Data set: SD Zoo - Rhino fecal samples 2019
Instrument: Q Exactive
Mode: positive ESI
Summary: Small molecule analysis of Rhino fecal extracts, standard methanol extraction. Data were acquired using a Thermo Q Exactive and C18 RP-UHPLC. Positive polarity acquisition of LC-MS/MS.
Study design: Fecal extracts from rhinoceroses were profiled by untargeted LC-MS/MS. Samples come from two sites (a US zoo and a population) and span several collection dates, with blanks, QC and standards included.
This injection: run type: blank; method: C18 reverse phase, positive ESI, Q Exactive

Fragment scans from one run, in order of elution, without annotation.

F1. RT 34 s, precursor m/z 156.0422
{"peak_mz": [64.0967,72.9374,73.9378,74.0966,74.9377,77.0325,90.9477,108.9576,113.9638,114.9648,115.9639,130.0627,131.0850,131.9745,156.0422],
 "rel": [3,67,6,16,4,4,23,4,94,10,20,16,4,33,100]}

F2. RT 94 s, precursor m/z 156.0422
{"peak_mz": [72.8880,72.9374,73.9381,74.0968,74.9374,90.9477,113.9638,114.9664,115.9641,130.0628,131.9745,132.9589,133.9754,156.0423],
 "rel": [5,60,7,17,5,21,85,7,15,13,36,6,5,100]}

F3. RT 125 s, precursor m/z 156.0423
{"peak_mz": [51.0558,56.9652,61.9019,72.9375,74.0967,74.9376,80.9148,90.9477,113.9637,114.9651,115.9640,116.0274,130.0627,131.9746,156.0422],
 "rel": [3,4,4,72,15,7,4,21,100,12,18,4,7,39,100]}

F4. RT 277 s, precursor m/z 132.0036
{"peak_mz": [56.9369,62.9295,72.9375,88.0045,90.9479,97.0080,99.0033,100.0249,113.9634,122.0192],
 "rel": [4,6,39,8,10,6,48,6,29,100]}

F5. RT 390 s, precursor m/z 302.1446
{"peak_mz": [58.9180,85.9097,302.1443],
 "rel": [7,8,100]}

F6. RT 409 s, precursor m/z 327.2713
{"peak_mz": [77.0055,78.8759,91.8686,95.0159,97.1010,110.9834,123.0414,197.0789,231.8037,277.7055,310.3109,327.2739],
 "rel": [21,4,5,100,6,5,8,7,5,5,35,24]}

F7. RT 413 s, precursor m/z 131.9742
{"peak_mz": [62.9294,72.9374,82.0139,87.0044,88.0044,89.0020,90.9034,90.9475,91.8684,97.0095,98.0073,99.0032,100.0245,113.9637,115.9641,117.9594,118.0356,121.9660,122.0192,131.9743],
 "rel": [26,26,8,18,100,47,21,8,10,46,31,12,26,20,22,10,7,15,22,10]}

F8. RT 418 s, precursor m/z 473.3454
{"peak_mz": [64.9777,86.8952,106.0953,200.9521,390.3375,396.0259,473.3456],
 "rel": [14,6,5,12,6,6,100]}

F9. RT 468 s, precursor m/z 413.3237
{"peak_mz": [60.0723,91.8662,123.0418,188.0682,197.2232,223.0921,301.1405,413.3225],
 "rel": [2,4,4,3,3,3,7,100]}

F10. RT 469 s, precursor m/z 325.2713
{"peak_mz": [62.0315,72.9462,83.0865,123.0418,237.1094,283.0506,283.9376,297.9692,325.2713],
 "rel": [5,5,5,9,10,5,5,5,100]}

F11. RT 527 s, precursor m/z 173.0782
{"peak_mz": [70.9579,88.0764,91.8682,94.0273,149.9405,173.0787],
 "rel": [7,7,8,6,14,100]}

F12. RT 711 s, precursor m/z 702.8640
{"peak_mz": [61.9506,90.9767,158.9644,226.9518,294.7863,306.9803,310.8800,362.9250,458.9969],
 "rel": [4,49,57,100,5,5,5,12,5]}
